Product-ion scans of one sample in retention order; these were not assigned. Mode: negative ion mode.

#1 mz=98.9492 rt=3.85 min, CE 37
strong (>30%): 98.9492
weak (<5%): 82.9543

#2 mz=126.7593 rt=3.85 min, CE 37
strong (>30%): 126.9052

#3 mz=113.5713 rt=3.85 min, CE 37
strong (>30%): 80.3387 103.1131 52.2955 50.1378 53.8663

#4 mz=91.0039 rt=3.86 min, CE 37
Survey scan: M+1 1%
strong (>30%): 60.3069 76.7333 72.2759

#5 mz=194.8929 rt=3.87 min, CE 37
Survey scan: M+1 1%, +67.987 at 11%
strong (>30%): 126.9053
weak (<5%): 194.8929 72.6873

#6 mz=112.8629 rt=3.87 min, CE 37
strong (>30%): 84.9909
medium (5-30%): 72.6375 68.9959 65.5077 111.0804 52.4728

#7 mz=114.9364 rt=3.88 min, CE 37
strong (>30%): 114.9363
weak (<5%): 76.0431 112.0881 59.0315

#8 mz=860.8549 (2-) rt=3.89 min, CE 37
strong (>30%): 112.9859 248.9609 316.9491
medium (5-30%): 384.9370 180.9731 452.9241 70.5871
weak (<5%): 70.5912 520.9136 97.3822 248.9855 213.6968 1193.1989 101.1237 1275.8513 823.4340

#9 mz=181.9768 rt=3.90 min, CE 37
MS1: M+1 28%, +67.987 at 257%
strong (>30%): 113.9895 112.9859 141.8638 80.0258 68.9386

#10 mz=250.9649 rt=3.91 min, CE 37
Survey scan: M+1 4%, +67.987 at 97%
strong (>30%): 114.9900 112.9859
medium (5-30%): 100.9344 59.0633

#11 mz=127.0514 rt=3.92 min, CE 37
strong (>30%): 126.9053

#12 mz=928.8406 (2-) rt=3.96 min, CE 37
strong (>30%): 112.9860 248.9613 316.9486
medium (5-30%): 384.9370 452.9266 180.9738
weak (<5%): 723.2448 1713.9540 603.8140 61.5183 142.4718 888.8312 51.4808 85.4408 88.4423 79.2923 106.8672 53.1405 125.6715

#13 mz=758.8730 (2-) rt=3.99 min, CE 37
strong (>30%): 112.9859 248.9611
medium (5-30%): 316.9494 180.9740 384.9381
weak (<5%): 906.5311 576.0573 72.7092 763.6948 205.2518 72.7057 64.8018 244.8831 513.7726 450.5234 52.3512 135.2682

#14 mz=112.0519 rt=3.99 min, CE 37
strong (>30%): 112.0520

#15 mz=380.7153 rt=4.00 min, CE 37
strong (>30%): 126.9053
medium (5-30%): 380.7158

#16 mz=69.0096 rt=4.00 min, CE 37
strong (>30%): 56.6141 62.5838

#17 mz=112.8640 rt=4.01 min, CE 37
strong (>30%): 84.9908 68.9959 74.4540

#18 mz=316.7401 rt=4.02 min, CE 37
strong (>30%): 112.9859
weak (<5%): 180.9736 316.7402

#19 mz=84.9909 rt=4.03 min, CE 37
strong (>30%): 72.3556

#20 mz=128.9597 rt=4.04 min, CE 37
strong (>30%): 68.4536 80.9531

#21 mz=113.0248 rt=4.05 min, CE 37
strong (>30%): 84.9908 57.5722 91.8861

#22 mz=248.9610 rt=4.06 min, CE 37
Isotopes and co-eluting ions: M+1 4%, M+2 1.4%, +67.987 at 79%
strong (>30%): 112.9859

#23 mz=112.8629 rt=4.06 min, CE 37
strong (>30%): 84.9908 68.9960 59.8900

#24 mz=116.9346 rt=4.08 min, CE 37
strong (>30%): 116.9346
medium (5-30%): 73.0297 85.6520 57.7235 63.7587 78.0237 52.4807

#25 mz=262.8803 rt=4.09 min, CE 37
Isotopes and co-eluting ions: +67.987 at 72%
strong (>30%): 126.9053
medium (5-30%): 194.8930 205.2024 101.9894

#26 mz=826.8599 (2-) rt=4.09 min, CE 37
strong (>30%): 112.9860
medium (5-30%): 248.9614 316.9501 384.9368 118.6578 457.8042 180.9737 82.9084 278.2086 63.7591 278.9401 269.7661 87.7222 106.0595 73.3525 186.5328 95.6619

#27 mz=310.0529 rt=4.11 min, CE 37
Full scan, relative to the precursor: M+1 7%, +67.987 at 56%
strong (>30%): 102.0565 170.0437 174.0784
medium (5-30%): 297.0903 210.2568 191.0270 74.8933 66.0388

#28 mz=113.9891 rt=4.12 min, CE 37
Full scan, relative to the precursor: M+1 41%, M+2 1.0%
strong (>30%): 77.8111 78.3199 103.2462

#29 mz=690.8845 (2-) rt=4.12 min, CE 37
strong (>30%): 112.9857
medium (5-30%): 248.9619 316.9494 716.0744 614.4982 271.4222 463.3250 50.8935 88.7716 226.1143 418.2410 140.1288 75.5361 97.5069 123.1011 123.1593 80.0055

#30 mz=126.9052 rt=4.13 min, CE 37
strong (>30%): 126.9054

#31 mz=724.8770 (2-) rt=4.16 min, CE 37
strong (>30%): 112.9859 248.9612 316.9492
medium (5-30%): 180.9735 384.9359 71.4598
weak (<5%): 452.9247 323.2459 842.1100 1247.5840 715.2122 51.3894 71.4634 195.3628 53.0009 59.8709

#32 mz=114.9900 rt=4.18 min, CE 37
strong (>30%): 71.9474 93.4725 93.0232

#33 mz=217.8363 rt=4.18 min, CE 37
strong (>30%): 217.8368 126.9053
weak (<5%): 152.0826 85.0714

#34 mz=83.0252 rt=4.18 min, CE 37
strong (>30%): 83.0253
medium (5-30%): 64.9255

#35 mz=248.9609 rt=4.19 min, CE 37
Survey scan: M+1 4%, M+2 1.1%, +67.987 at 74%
strong (>30%): 113.9893 112.9859 71.2218
medium (5-30%): 80.8406 182.4701 51.2074 135.1505 120.3159 106.7321 135.4415 155.3064

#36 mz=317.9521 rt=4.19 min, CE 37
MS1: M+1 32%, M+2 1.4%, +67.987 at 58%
strong (>30%): 112.9861 113.9895
medium (5-30%): 142.0922 226.8445 175.9479
weak (<5%): 137.1197 139.9041 72.0858

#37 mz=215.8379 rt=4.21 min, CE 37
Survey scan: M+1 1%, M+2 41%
strong (>30%): 215.8382 126.9053
medium (5-30%): 70.9377
weak (<5%): 202.0364

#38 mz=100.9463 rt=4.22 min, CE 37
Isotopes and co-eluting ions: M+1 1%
strong (>30%): 100.9463
weak (<5%): 71.1109 84.9514 71.1067

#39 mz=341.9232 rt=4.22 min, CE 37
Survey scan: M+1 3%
strong (>30%): 126.9053
medium (5-30%): 159.5082
weak (<5%): 65.2749 122.7225 54.3446 326.8583 54.7923

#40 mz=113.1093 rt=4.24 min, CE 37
strong (>30%): 84.9908 68.9958
medium (5-30%): 76.4004 54.1963

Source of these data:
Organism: Mus musculus
Acquired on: Thermo Q Exactive Plus Orbitrap
Study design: Primary hepatocytes from GLS2 knockout and wild-type mice were compared after a glutamine-free period and 60 min of glutamine resupply. The aim was to find metabolite features altered by GLS2 loss and to test a retention time prediction model for identifying them.
Time: 60 min after glutamine
Treatment: 5 mM glutamine resupply after glutamine-free medium
Material: primary hepatocytes
Genotype: GLS2 knockout
Sample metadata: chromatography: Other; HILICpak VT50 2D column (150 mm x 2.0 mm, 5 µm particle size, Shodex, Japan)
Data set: GLS2KO vs WT mouse hepatocytes
Repository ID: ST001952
